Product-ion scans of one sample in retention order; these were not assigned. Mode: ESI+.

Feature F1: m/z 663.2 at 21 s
big peaks, >30%: m/z 551.1 / 607.0
mid-size peaks, 10-30%: m/z 663.3
small peaks, <10%: m/z 495.1 / 651.9

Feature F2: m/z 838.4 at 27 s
big peaks, >30%: m/z 566.6 / 634.4 / 702.6 / 770.4 / 838.2
mid-size peaks, 10-30%: m/z 362.6 / 430.4 / 583.0
small peaks, <10%: m/z 549.5 / 792.5

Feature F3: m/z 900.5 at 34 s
big peaks, >30%: m/z 628.4 / 696.4 / 764.4 / 900.4
mid-size peaks, 10-30%: m/z 424.6 / 492.7 / 560.5 / 788.6 / 884.8 / 895.2

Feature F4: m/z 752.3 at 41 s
big peaks, >30%: m/z 616.6 / 697.7 / 752.2
mid-size peaks, 10-30%: m/z 350.9 / 684.1 / 684.7 / 732.1 / 744.1 / 746.3 / 747.4

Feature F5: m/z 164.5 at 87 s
big peaks, >30%: m/z 132.7
mid-size peaks, 10-30%: m/z 150.5 / 164.6

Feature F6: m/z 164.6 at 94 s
big peaks, >30%: m/z 132.6
mid-size peaks, 10-30%: m/z 150.6 / 164.5

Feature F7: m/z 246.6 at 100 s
big peaks, >30%: m/z 232.5 / 246.6
mid-size peaks, 10-30%: m/z 214.7

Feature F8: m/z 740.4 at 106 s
big peaks, >30%: m/z 537.2
mid-size peaks, 10-30%: m/z 280.1 / 305.1 / 495.1 / 496.1 / 525.1 / 538.4 / 698.2 / 722.1 / 740.3

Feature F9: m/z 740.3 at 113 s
big peaks, >30%: m/z 495.2 / 537.2
mid-size peaks, 10-30%: m/z 280.1 / 287.0 / 305.1 / 525.3 / 538.3 / 698.3 / 722.3 / 740.3

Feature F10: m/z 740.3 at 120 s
big peaks, >30%: m/z 495.1 / 537.2
mid-size peaks, 10-30%: m/z 280.1 / 305.1 / 525.2 / 538.3 / 698.1 / 722.3 / 740.3
small peaks, <10%: m/z 287.1

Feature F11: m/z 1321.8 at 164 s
big peaks, >30%: m/z 989.9 / 1089.9 / 1189.9
mid-size peaks, 10-30%: m/z 878.0 / 978.0 / 1077.8 / 1190.9 / 1321.7
small peaks, <10%: m/z 866.8 / 876.2

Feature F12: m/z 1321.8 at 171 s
big peaks, >30%: m/z 978.0 / 1089.8 / 1189.9
mid-size peaks, 10-30%: m/z 877.9 / 989.9 / 1077.7
small peaks, <10%: m/z 765.9 / 867.2 / 1078.9 / 1191.0

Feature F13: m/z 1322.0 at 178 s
big peaks, >30%: m/z 977.9 / 989.8 / 1077.9 / 1089.8 / 1189.9
mid-size peaks, 10-30%: m/z 878.1 / 1078.8 / 1090.8 / 1190.9 / 1321.7

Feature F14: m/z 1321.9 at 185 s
big peaks, >30%: m/z 1089.9 / 1189.9
mid-size peaks, 10-30%: m/z 878.2 / 978.0 / 989.8 / 1077.8 / 1079.0 / 1091.0 / 1190.9
small peaks, <10%: m/z 1058.1

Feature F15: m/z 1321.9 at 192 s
big peaks, >30%: m/z 977.9 / 990.0 / 1089.8 / 1189.9
mid-size peaks, 10-30%: m/z 1077.9 / 1191.0
small peaks, <10%: m/z 754.3 / 878.1 / 978.9 / 1091.0

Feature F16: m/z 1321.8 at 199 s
big peaks, >30%: m/z 989.9 / 1089.8 / 1189.9
mid-size peaks, 10-30%: m/z 865.8 / 877.9 / 978.0 / 978.8 / 1077.8 / 1091.0 / 1190.9

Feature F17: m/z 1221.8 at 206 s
big peaks, >30%: m/z 877.9 / 889.9 / 989.9 / 1089.9
mid-size peaks, 10-30%: m/z 957.8 / 977.9
small peaks, <10%: m/z 772.2 / 866.0 / 1067.1 / 1222.0

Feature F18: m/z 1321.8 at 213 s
big peaks, >30%: m/z 989.8 / 1089.9 / 1189.8
mid-size peaks, 10-30%: m/z 765.9 / 877.8 / 978.0 / 979.0 / 1077.7 / 1090.9 / 1191.1

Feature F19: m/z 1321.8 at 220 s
big peaks, >30%: m/z 1089.9 / 1189.9
mid-size peaks, 10-30%: m/z 977.9 / 989.9 / 1077.8
small peaks, <10%: m/z 765.9 / 877.8 / 991.1 / 1091.0 / 1190.9

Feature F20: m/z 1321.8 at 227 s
big peaks, >30%: m/z 990.0 / 1089.9 / 1189.9
mid-size peaks, 10-30%: m/z 878.0 / 977.9 / 1077.9 / 1190.9
small peaks, <10%: m/z 765.8 / 865.8 / 1321.8

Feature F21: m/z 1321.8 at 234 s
big peaks, >30%: m/z 989.9 / 1089.9 / 1189.9
mid-size peaks, 10-30%: m/z 878.0 / 977.8 / 1077.9 / 1090.7 / 1190.9 / 1321.8
small peaks, <10%: m/z 879.0

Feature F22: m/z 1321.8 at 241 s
big peaks, >30%: m/z 1089.9 / 1189.8
mid-size peaks, 10-30%: m/z 977.9 / 990.0 / 1077.9 / 1090.9
small peaks, <10%: m/z 866.0 / 879.0 / 1190.9 / 1321.8

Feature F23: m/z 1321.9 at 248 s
big peaks, >30%: m/z 1089.9 / 1189.9
mid-size peaks, 10-30%: m/z 766.4 / 877.9 / 977.9 / 990.0 / 1077.8 / 1191.0
small peaks, <10%: m/z 1090.8 / 1321.7

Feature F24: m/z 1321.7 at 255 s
big peaks, >30%: m/z 990.0 / 1089.9 / 1190.0
mid-size peaks, 10-30%: m/z 877.9 / 977.9 / 1077.8
small peaks, <10%: m/z 745.6 / 765.9 / 978.8 / 1190.8

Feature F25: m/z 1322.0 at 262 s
big peaks, >30%: m/z 878.0 / 977.9 / 990.0 / 1078.0 / 1089.9 / 1189.9
mid-size peaks, 10-30%: m/z 978.8 / 1090.9 / 1190.9 / 1321.8

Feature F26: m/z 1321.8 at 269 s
big peaks, >30%: m/z 989.9 / 1089.8 / 1189.9
mid-size peaks, 10-30%: m/z 878.0 / 977.7 / 1078.0 / 1090.9 / 1191.0 / 1321.8
small peaks, <10%: m/z 879.0

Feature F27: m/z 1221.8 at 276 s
big peaks, >30%: m/z 1089.9
mid-size peaks, 10-30%: m/z 878.0 / 889.7 / 978.0 / 989.8 / 1091.2
small peaks, <10%: m/z 665.9 / 766.0 / 891.0 / 979.0

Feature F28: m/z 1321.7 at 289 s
big peaks, >30%: m/z 978.0 / 989.9 / 1077.8 / 1089.9 / 1189.9
mid-size peaks, 10-30%: m/z 877.9 / 967.1 / 1078.5 / 1190.9 / 1322.0

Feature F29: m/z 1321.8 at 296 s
big peaks, >30%: m/z 990.0 / 1089.8 / 1189.8
mid-size peaks, 10-30%: m/z 877.9 / 977.9 / 1077.9 / 1090.9 / 1190.8
small peaks, <10%: m/z 879.1 / 979.0

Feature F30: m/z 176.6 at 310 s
big peaks, >30%: m/z 88.7
mid-size peaks, 10-30%: m/z 60.5 / 148.9
small peaks, <10%: m/z 176.4

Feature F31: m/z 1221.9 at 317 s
big peaks, >30%: m/z 877.9 / 977.9 / 989.8 / 1089.9
mid-size peaks, 10-30%: m/z 890.0 / 1221.7
small peaks, <10%: m/z 745.8 / 757.8 / 866.0 / 1090.9

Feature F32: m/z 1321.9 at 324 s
big peaks, >30%: m/z 1077.8 / 1089.8 / 1189.9
mid-size peaks, 10-30%: m/z 977.9 / 989.9 / 1078.9 / 1090.9 / 1190.9
small peaks, <10%: m/z 877.9 / 966.0

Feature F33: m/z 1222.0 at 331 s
big peaks, >30%: m/z 890.0 / 989.9 / 1089.9
mid-size peaks, 10-30%: m/z 777.9 / 878.0 / 979.0 / 1090.9
small peaks, <10%: m/z 765.9 / 969.8 / 977.9

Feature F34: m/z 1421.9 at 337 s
big peaks, >30%: m/z 1089.9 / 1189.9 / 1290.0 / 1290.9
mid-size peaks, 10-30%: m/z 866.1 / 978.1 / 1077.8 / 1090.7 / 1178.8 / 1190.8

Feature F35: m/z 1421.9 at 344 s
big peaks, >30%: m/z 1090.0 / 1190.0 / 1289.9
mid-size peaks, 10-30%: m/z 865.9 / 978.0 / 979.0 / 1177.7 / 1190.9 / 1290.8
small peaks, <10%: m/z 1077.7

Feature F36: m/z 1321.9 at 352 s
big peaks, >30%: m/z 989.9 / 1089.9 / 1189.9
mid-size peaks, 10-30%: m/z 865.9 / 877.9 / 978.0 / 1077.8 / 1079.1 / 1191.0
small peaks, <10%: m/z 1090.8

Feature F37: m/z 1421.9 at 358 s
big peaks, >30%: m/z 1077.8 / 1089.9 / 1189.8 / 1289.8 / 1290.8
mid-size peaks, 10-30%: m/z 765.9 / 977.9 / 1177.9 / 1178.7 / 1190.8

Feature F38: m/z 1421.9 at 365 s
big peaks, >30%: m/z 1077.9 / 1089.9 / 1189.9 / 1289.8
mid-size peaks, 10-30%: m/z 866.0 / 965.8 / 977.9 / 1090.7 / 1191.0 / 1290.7

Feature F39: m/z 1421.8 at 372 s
big peaks, >30%: m/z 1089.8 / 1189.8 / 1289.8 / 1290.8
mid-size peaks, 10-30%: m/z 866.0 / 977.9 / 1077.9 / 1078.8 / 1177.9 / 1190.7

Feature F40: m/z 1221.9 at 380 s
big peaks, >30%: m/z 877.9 / 989.8 / 1089.9
mid-size peaks, 10-30%: m/z 890.1 / 978.0
small peaks, <10%: m/z 543.6 / 606.8 / 633.9 / 1069.8 / 1222.0

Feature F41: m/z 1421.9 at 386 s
big peaks, >30%: m/z 1089.8 / 1189.9 / 1289.9
mid-size peaks, 10-30%: m/z 865.9 / 977.9 / 1077.9 / 1090.9 / 1177.8 / 1190.8 / 1290.8

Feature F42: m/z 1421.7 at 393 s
big peaks, >30%: m/z 1089.9 / 1189.8 / 1289.8 / 1290.9
mid-size peaks, 10-30%: m/z 977.8 / 1077.8 / 1078.9 / 1177.9 / 1178.7 / 1190.9

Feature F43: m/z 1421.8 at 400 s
big peaks, >30%: m/z 1090.0 / 1189.9 / 1289.8
mid-size peaks, 10-30%: m/z 977.8 / 978.9 / 1077.9 / 1190.9
small peaks, <10%: m/z 877.9 / 1178.9 / 1422.0

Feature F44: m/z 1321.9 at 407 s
big peaks, >30%: m/z 1090.0 / 1189.9
mid-size peaks, 10-30%: m/z 877.8 / 978.0 / 989.8 / 1077.9 / 1090.9 / 1191.0
small peaks, <10%: m/z 978.9 / 990.8

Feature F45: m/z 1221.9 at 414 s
big peaks, >30%: m/z 878.0 / 977.7 / 990.0 / 1089.9
mid-size peaks, 10-30%: m/z 890.0 / 1221.7
small peaks, <10%: m/z 640.7 / 766.0 / 865.8 / 1091.0

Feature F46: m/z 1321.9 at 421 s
big peaks, >30%: m/z 977.9 / 989.8 / 1089.9 / 1189.9
mid-size peaks, 10-30%: m/z 878.0 / 991.0 / 1077.8 / 1078.9 / 1190.8
small peaks, <10%: m/z 857.9

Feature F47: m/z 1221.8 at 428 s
big peaks, >30%: m/z 978.0 / 989.9 / 1089.9
mid-size peaks, 10-30%: m/z 890.0 / 1221.9
small peaks, <10%: m/z 766.9 / 865.9 / 877.9 / 1059.9 / 1069.8

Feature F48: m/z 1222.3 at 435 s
big peaks, >30%: m/z 877.9 / 977.9 / 989.9 / 1089.9 / 1090.9
mid-size peaks, 10-30%: m/z 766.8 / 778.0 / 778.9 / 866.0 / 890.0

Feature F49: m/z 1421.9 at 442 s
big peaks, >30%: m/z 1078.0 / 1089.8 / 1189.9 / 1289.8
mid-size peaks, 10-30%: m/z 977.8 / 979.0 / 1078.9 / 1090.8 / 1191.1 / 1290.9

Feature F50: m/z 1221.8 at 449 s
big peaks, >30%: m/z 989.9 / 1089.9
mid-size peaks, 10-30%: m/z 777.8 / 889.8 / 978.1
small peaks, <10%: m/z 441.7 / 554.9 / 878.0 / 1069.7 / 1222.0

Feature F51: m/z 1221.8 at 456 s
big peaks, >30%: m/z 877.8 / 989.9 / 1089.9
mid-size peaks, 10-30%: m/z 766.0 / 890.1 / 958.0 / 977.9 / 1222.0
small peaks, <10%: m/z 777.9 / 978.8

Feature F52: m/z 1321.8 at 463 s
big peaks, >30%: m/z 989.9 / 1089.9 / 1189.8
mid-size peaks, 10-30%: m/z 877.8 / 977.7 / 1077.9 / 1190.8 / 1321.6
small peaks, <10%: m/z 978.7 / 1090.9

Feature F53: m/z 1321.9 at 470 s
big peaks, >30%: m/z 878.0 / 977.9 / 989.9 / 1077.8 / 1089.9 / 1189.9
mid-size peaks, 10-30%: m/z 958.1 / 965.8 / 1090.8 / 1190.9

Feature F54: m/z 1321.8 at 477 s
big peaks, >30%: m/z 989.8 / 1089.9 / 1189.9
mid-size peaks, 10-30%: m/z 877.9 / 977.9 / 1077.9 / 1090.9 / 1190.8
small peaks, <10%: m/z 990.6 / 1322.0

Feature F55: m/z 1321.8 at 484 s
big peaks, >30%: m/z 977.9 / 989.8 / 1090.0 / 1189.9
mid-size peaks, 10-30%: m/z 765.8 / 878.0 / 1077.8 / 1078.9 / 1090.8 / 1190.9

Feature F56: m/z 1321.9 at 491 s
big peaks, >30%: m/z 990.0 / 1089.9 / 1189.9
mid-size peaks, 10-30%: m/z 877.9 / 878.9 / 978.0 / 1077.7 / 1190.7
small peaks, <10%: m/z 1169.6 / 1321.9

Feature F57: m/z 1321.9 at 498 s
big peaks, >30%: m/z 1089.9 / 1189.9
mid-size peaks, 10-30%: m/z 878.1 / 977.8 / 989.9 / 1077.8 / 1091.0
small peaks, <10%: m/z 765.9 / 865.9 / 1079.0

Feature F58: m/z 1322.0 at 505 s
big peaks, >30%: m/z 978.0 / 1089.9 / 1189.9
mid-size peaks, 10-30%: m/z 878.0 / 978.9 / 990.0 / 1077.9 / 1078.9 / 1090.8 / 1190.9

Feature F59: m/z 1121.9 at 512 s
big peaks, >30%: m/z 989.9
mid-size peaks, 10-30%: m/z 765.8 / 877.9 / 890.0
small peaks, <10%: m/z 645.9 / 665.9 / 678.0 / 697.0 / 790.9 / 879.0

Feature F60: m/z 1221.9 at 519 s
big peaks, >30%: m/z 989.9 / 1089.8
mid-size peaks, 10-30%: m/z 978.0 / 979.3 / 1090.9
small peaks, <10%: m/z 653.8 / 857.9 / 865.8 / 878.9 / 890.0

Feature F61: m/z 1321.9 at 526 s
big peaks, >30%: m/z 1089.9 / 1189.9
mid-size peaks, 10-30%: m/z 877.9 / 977.9 / 989.9 / 1077.8 / 1190.9 / 1321.8
small peaks, <10%: m/z 778.2 / 1090.8

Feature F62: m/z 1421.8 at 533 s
big peaks, >30%: m/z 977.9 / 1090.0 / 1189.8 / 1289.9
mid-size peaks, 10-30%: m/z 866.0 / 965.8 / 1077.7 / 1090.9 / 1191.0 / 1290.8

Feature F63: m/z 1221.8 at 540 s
big peaks, >30%: m/z 989.9 / 1090.0
mid-size peaks, 10-30%: m/z 877.9 / 977.9
small peaks, <10%: m/z 767.1 / 889.9 / 978.8 / 1090.8 / 1109.9 / 1221.8

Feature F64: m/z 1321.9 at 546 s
big peaks, >30%: m/z 878.0 / 989.9 / 1089.8 / 1189.9 / 1190.9
mid-size peaks, 10-30%: m/z 765.9 / 977.9 / 990.9 / 1077.9 / 1090.8

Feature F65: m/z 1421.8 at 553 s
big peaks, >30%: m/z 1077.8 / 1089.8 / 1189.8 / 1190.9 / 1289.9 / 1290.8
mid-size peaks, 10-30%: m/z 745.9 / 878.0 / 977.9 / 1090.9

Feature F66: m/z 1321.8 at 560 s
big peaks, >30%: m/z 989.9 / 1089.9 / 1189.9
mid-size peaks, 10-30%: m/z 745.6 / 877.8 / 977.7 / 978.8 / 1078.0 / 1091.0 / 1190.9

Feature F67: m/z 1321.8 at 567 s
big peaks, >30%: m/z 977.7 / 989.9 / 1089.9 / 1189.8
mid-size peaks, 10-30%: m/z 878.0 / 1077.9 / 1090.8 / 1190.8
small peaks, <10%: m/z 865.9 / 990.9

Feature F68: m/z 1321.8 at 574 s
big peaks, >30%: m/z 877.9 / 1089.9 / 1189.9
mid-size peaks, 10-30%: m/z 978.0 / 989.8 / 1077.7 / 1078.9 / 1190.8
small peaks, <10%: m/z 1169.7 / 1321.7

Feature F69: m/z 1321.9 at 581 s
big peaks, >30%: m/z 1089.9 / 1189.8
mid-size peaks, 10-30%: m/z 977.8 / 989.9 / 1078.0 / 1190.9 / 1321.9
small peaks, <10%: m/z 878.0 / 979.0 / 991.1

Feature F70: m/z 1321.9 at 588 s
big peaks, >30%: m/z 1089.9 / 1189.9
mid-size peaks, 10-30%: m/z 877.9 / 879.0 / 977.8 / 990.0 / 1077.8 / 1090.9 / 1190.8
small peaks, <10%: m/z 979.0

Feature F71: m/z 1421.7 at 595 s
big peaks, >30%: m/z 977.8 / 1077.7 / 1089.8 / 1189.8 / 1289.8 / 1290.9
mid-size peaks, 10-30%: m/z 1177.8 / 1178.9 / 1190.8 / 1421.7

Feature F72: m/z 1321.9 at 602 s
big peaks, >30%: m/z 977.9 / 989.9 / 1077.8 / 1089.9 / 1189.8
mid-size peaks, 10-30%: m/z 866.1 / 878.0 / 978.9 / 1091.0 / 1190.9

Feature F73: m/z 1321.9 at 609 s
big peaks, >30%: m/z 989.9 / 1089.9 / 1189.9
mid-size peaks, 10-30%: m/z 877.9 / 977.9 / 1077.8 / 1090.8 / 1190.8 / 1321.9
small peaks, <10%: m/z 979.0

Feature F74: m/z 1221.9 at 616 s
big peaks, >30%: m/z 989.9 / 1089.9
mid-size peaks, 10-30%: m/z 877.9 / 977.9
small peaks, <10%: m/z 654.3 / 758.0 / 766.0 / 865.8 / 957.7 / 1091.0

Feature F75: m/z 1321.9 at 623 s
big peaks, >30%: m/z 978.1 / 990.1 / 1089.9 / 1189.9
mid-size peaks, 10-30%: m/z 878.1 / 990.9 / 1078.0 / 1091.0 / 1190.8
small peaks, <10%: m/z 978.8

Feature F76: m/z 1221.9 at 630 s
big peaks, >30%: m/z 990.0 / 1089.9
mid-size peaks, 10-30%: m/z 877.8 / 879.0 / 889.9 / 977.8 / 1222.1
small peaks, <10%: m/z 778.0 / 990.8 / 1091.0

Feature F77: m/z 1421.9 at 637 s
big peaks, >30%: m/z 1089.9 / 1189.9 / 1190.9 / 1289.8
mid-size peaks, 10-30%: m/z 766.4 / 978.0 / 1077.8 / 1090.9 / 1179.0 / 1290.9

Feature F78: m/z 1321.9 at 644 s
big peaks, >30%: m/z 1089.9 / 1189.9
mid-size peaks, 10-30%: m/z 877.9 / 977.9 / 989.9 / 1077.9 / 1190.7 / 1321.9
small peaks, <10%: m/z 957.9 / 991.0

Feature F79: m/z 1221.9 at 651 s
big peaks, >30%: m/z 989.9 / 1089.8
mid-size peaks, 10-30%: m/z 877.9 / 977.9 / 991.2 / 1091.0
small peaks, <10%: m/z 766.5 / 778.2 / 845.8 / 889.9

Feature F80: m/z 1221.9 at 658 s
big peaks, >30%: m/z 1089.8
mid-size peaks, 10-30%: m/z 878.1 / 889.9 / 970.0 / 978.0 / 989.9 / 1090.8
small peaks, <10%: m/z 758.1 / 845.9 / 991.0

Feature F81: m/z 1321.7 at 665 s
big peaks, >30%: m/z 1089.9 / 1189.9
mid-size peaks, 10-30%: m/z 875.6 / 878.5 / 957.9 / 977.8 / 989.9 / 1077.9 / 1079.0
small peaks, <10%: m/z 877.6

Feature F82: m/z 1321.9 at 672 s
big peaks, >30%: m/z 989.9 / 1089.9 / 1189.8 / 1190.9
mid-size peaks, 10-30%: m/z 766.8 / 877.8 / 878.8 / 977.8 / 990.9 / 1077.8

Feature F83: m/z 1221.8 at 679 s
big peaks, >30%: m/z 977.8 / 989.9 / 1090.0
mid-size peaks, 10-30%: m/z 778.2 / 878.0 / 889.9
small peaks, <10%: m/z 865.8 / 870.0 / 979.0 / 1091.0

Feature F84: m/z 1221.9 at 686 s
big peaks, >30%: m/z 989.8 / 1089.9
mid-size peaks, 10-30%: m/z 877.7 / 889.8 / 978.1
small peaks, <10%: m/z 778.1 / 865.8 / 991.1 / 1090.8 / 1221.8

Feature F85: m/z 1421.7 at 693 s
big peaks, >30%: m/z 1089.9 / 1189.9 / 1190.8 / 1289.8
mid-size peaks, 10-30%: m/z 865.9 / 958.0 / 977.9 / 979.0 / 1077.8 / 1090.8

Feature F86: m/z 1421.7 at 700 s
big peaks, >30%: m/z 1077.8 / 1089.8 / 1189.9 / 1289.8
mid-size peaks, 10-30%: m/z 977.9 / 978.9 / 1078.8 / 1090.8 / 1190.9 / 1290.9

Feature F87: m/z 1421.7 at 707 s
big peaks, >30%: m/z 977.9 / 1089.8 / 1189.9 / 1289.9
mid-size peaks, 10-30%: m/z 1077.8 / 1078.7 / 1090.7 / 1177.8 / 1291.0
small peaks, <10%: m/z 845.8

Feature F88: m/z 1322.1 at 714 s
big peaks, >30%: m/z 1089.8 / 1189.8
mid-size peaks, 10-30%: m/z 878.1 / 977.8 / 979.1 / 990.0 / 1077.8 / 1090.9 / 1190.9
small peaks, <10%: m/z 765.9

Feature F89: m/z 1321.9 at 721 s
big peaks, >30%: m/z 977.9 / 1090.0 / 1189.9
mid-size peaks, 10-30%: m/z 989.8 / 1070.0 / 1078.0 / 1091.1
small peaks, <10%: m/z 865.9 / 878.0 / 879.0

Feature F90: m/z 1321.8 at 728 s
big peaks, >30%: m/z 1089.9 / 1189.8 / 1190.9
mid-size peaks, 10-30%: m/z 878.0 / 977.8 / 989.9 / 1077.9 / 1090.9
small peaks, <10%: m/z 765.9 / 990.9

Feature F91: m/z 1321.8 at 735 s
big peaks, >30%: m/z 1089.9 / 1189.8
mid-size peaks, 10-30%: m/z 977.9 / 990.0 / 1077.8 / 1190.8 / 1321.8
small peaks, <10%: m/z 765.8 / 878.0 / 1091.0

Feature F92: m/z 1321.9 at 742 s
big peaks, >30%: m/z 1089.9 / 1189.8 / 1190.8
mid-size peaks, 10-30%: m/z 877.9 / 979.0 / 989.9 / 1077.8
small peaks, <10%: m/z 865.8 / 990.5 / 1091.1

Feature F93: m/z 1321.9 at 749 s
big peaks, >30%: m/z 1077.7 / 1089.9 / 1189.8
mid-size peaks, 10-30%: m/z 866.1 / 877.7 / 977.9 / 990.0 / 1090.9 / 1190.8
small peaks, <10%: m/z 991.0

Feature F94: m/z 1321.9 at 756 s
big peaks, >30%: m/z 990.0 / 1089.9 / 1189.9 / 1190.9
mid-size peaks, 10-30%: m/z 765.9 / 877.9 / 977.9 / 1077.8 / 1078.8 / 1090.9

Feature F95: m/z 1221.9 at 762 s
big peaks, >30%: m/z 877.9 / 990.0 / 1090.0
mid-size peaks, 10-30%: m/z 777.9 / 878.9 / 890.0 / 978.0 / 1090.9
small peaks, <10%: m/z 766.7 / 1221.9

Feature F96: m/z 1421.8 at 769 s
big peaks, >30%: m/z 977.9 / 1089.9 / 1189.8 / 1289.9
mid-size peaks, 10-30%: m/z 866.0 / 966.7 / 1065.7 / 1077.9 / 1090.8 / 1190.8

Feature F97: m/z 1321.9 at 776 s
big peaks, >30%: m/z 977.9 / 990.0 / 1089.9 / 1189.9 / 1191.0
mid-size peaks, 10-30%: m/z 866.0 / 877.9 / 990.9 / 1078.0
small peaks, <10%: m/z 1090.9

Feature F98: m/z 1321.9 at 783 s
big peaks, >30%: m/z 1089.9 / 1189.9
mid-size peaks, 10-30%: m/z 978.0 / 989.9 / 1077.9 / 1090.8 / 1190.9
small peaks, <10%: m/z 755.1 / 877.8 / 990.8

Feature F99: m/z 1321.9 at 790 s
big peaks, >30%: m/z 1089.8 / 1189.9 / 1190.7
mid-size peaks, 10-30%: m/z 877.9 / 978.0 / 978.8 / 989.9 / 1077.7 / 1321.8
small peaks, <10%: m/z 1078.7

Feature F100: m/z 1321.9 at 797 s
big peaks, >30%: m/z 1089.9 / 1189.9
mid-size peaks, 10-30%: m/z 878.0 / 977.8 / 989.9 / 1078.0 / 1090.9 / 1190.9
small peaks, <10%: m/z 866.7 / 957.8

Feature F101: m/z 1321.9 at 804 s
big peaks, >30%: m/z 990.0 / 1089.9 / 1189.9
mid-size peaks, 10-30%: m/z 878.0 / 977.9 / 1077.8 / 1190.9
small peaks, <10%: m/z 753.9 / 1079.1 / 1091.0

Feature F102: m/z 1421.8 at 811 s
big peaks, >30%: m/z 977.9 / 1077.9 / 1090.0 / 1189.8 / 1289.9
mid-size peaks, 10-30%: m/z 1091.0 / 1178.9 / 1190.9 / 1290.8
small peaks, <10%: m/z 1177.7

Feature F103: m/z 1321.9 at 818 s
big peaks, >30%: m/z 1077.9 / 1090.0 / 1189.8
mid-size peaks, 10-30%: m/z 877.9 / 978.0 / 989.9 / 1090.9 / 1190.9
small peaks, <10%: m/z 867.1 / 1079.0

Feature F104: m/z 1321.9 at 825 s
big peaks, >30%: m/z 989.9 / 1089.9 / 1189.9
mid-size peaks, 10-30%: m/z 766.0 / 878.1 / 977.8 / 990.9 / 1078.1 / 1091.1 / 1190.9

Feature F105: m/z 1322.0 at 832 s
big peaks, >30%: m/z 1089.9 / 1189.9
mid-size peaks, 10-30%: m/z 866.1 / 977.9 / 989.9 / 1077.9 / 1190.8
small peaks, <10%: m/z 877.9 / 1078.9 / 1090.9

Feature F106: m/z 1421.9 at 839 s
big peaks, >30%: m/z 1089.9 / 1177.8 / 1189.9 / 1289.8 / 1290.7
mid-size peaks, 10-30%: m/z 865.8 / 978.0 / 1077.9 / 1090.9 / 1190.9

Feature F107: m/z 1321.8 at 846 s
big peaks, >30%: m/z 1090.0 / 1189.9
mid-size peaks, 10-30%: m/z 877.9 / 977.9 / 989.9 / 1077.9 / 1091.0 / 1190.9
small peaks, <10%: m/z 767.0 / 978.9

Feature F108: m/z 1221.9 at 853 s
big peaks, >30%: m/z 1089.9
mid-size peaks, 10-30%: m/z 878.0 / 978.1 / 990.0 / 1091.0 / 1222.0
small peaks, <10%: m/z 767.1 / 867.0 / 889.8 / 958.1

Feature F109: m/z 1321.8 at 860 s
big peaks, >30%: m/z 977.9 / 989.8 / 1078.0 / 1089.9 / 1189.9
mid-size peaks, 10-30%: m/z 878.0 / 1078.9 / 1091.0 / 1190.9 / 1322.0

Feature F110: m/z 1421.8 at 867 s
big peaks, >30%: m/z 1089.9 / 1189.8 / 1289.8
mid-size peaks, 10-30%: m/z 865.8 / 878.0 / 966.0 / 977.9 / 1077.8 / 1079.1 / 1091.1

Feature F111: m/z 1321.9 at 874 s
big peaks, >30%: m/z 1089.8 / 1189.8
mid-size peaks, 10-30%: m/z 877.7 / 977.9 / 978.9 / 990.1 / 1077.9 / 1169.8 / 1190.7
small peaks, <10%: m/z 878.7

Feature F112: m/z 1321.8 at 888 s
big peaks, >30%: m/z 977.9 / 990.0 / 1089.9 / 1189.8
mid-size peaks, 10-30%: m/z 865.9 / 878.1 / 957.9 / 991.4 / 1091.0 / 1190.9

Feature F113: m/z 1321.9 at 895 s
big peaks, >30%: m/z 1089.9 / 1189.9
mid-size peaks, 10-30%: m/z 877.9 / 969.9 / 978.0 / 989.9 / 1091.0 / 1190.8
small peaks, <10%: m/z 978.6 / 1077.9

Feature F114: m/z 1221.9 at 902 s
big peaks, >30%: m/z 990.0 / 1089.9
mid-size peaks, 10-30%: m/z 865.8 / 889.9 / 977.9 / 991.0 / 1090.9
small peaks, <10%: m/z 654.9 / 786.8 / 877.8

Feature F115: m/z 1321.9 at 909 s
big peaks, >30%: m/z 990.0 / 1089.9 / 1189.9
mid-size peaks, 10-30%: m/z 878.0 / 977.9 / 1090.9 / 1190.9
small peaks, <10%: m/z 857.7 / 978.9 / 1077.9

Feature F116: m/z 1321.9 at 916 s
big peaks, >30%: m/z 977.9 / 989.8 / 1077.8 / 1089.9 / 1189.8
mid-size peaks, 10-30%: m/z 877.9 / 1191.0
small peaks, <10%: m/z 554.8 / 978.9 / 1091.1

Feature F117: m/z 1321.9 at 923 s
big peaks, >30%: m/z 877.9 / 990.0 / 1077.6 / 1089.9 / 1189.8 / 1190.9
mid-size peaks, 10-30%: m/z 865.9 / 878.9 / 978.0 / 1091.1

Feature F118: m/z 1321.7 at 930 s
big peaks, >30%: m/z 977.8 / 989.9 / 1089.8 / 1189.9
mid-size peaks, 10-30%: m/z 865.8 / 877.7 / 991.0 / 1077.9 / 1191.0 / 1284.7

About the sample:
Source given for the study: six distinct collections of cyanobacteria
Instrument: LCQ Classic
Preparation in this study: Cyanobacterial extracts fractionated into nine fractions by polarity; LC-MS/MS on an LCQ Classic.
Title: Molecular networking as a dereplication strategy-Figure 3
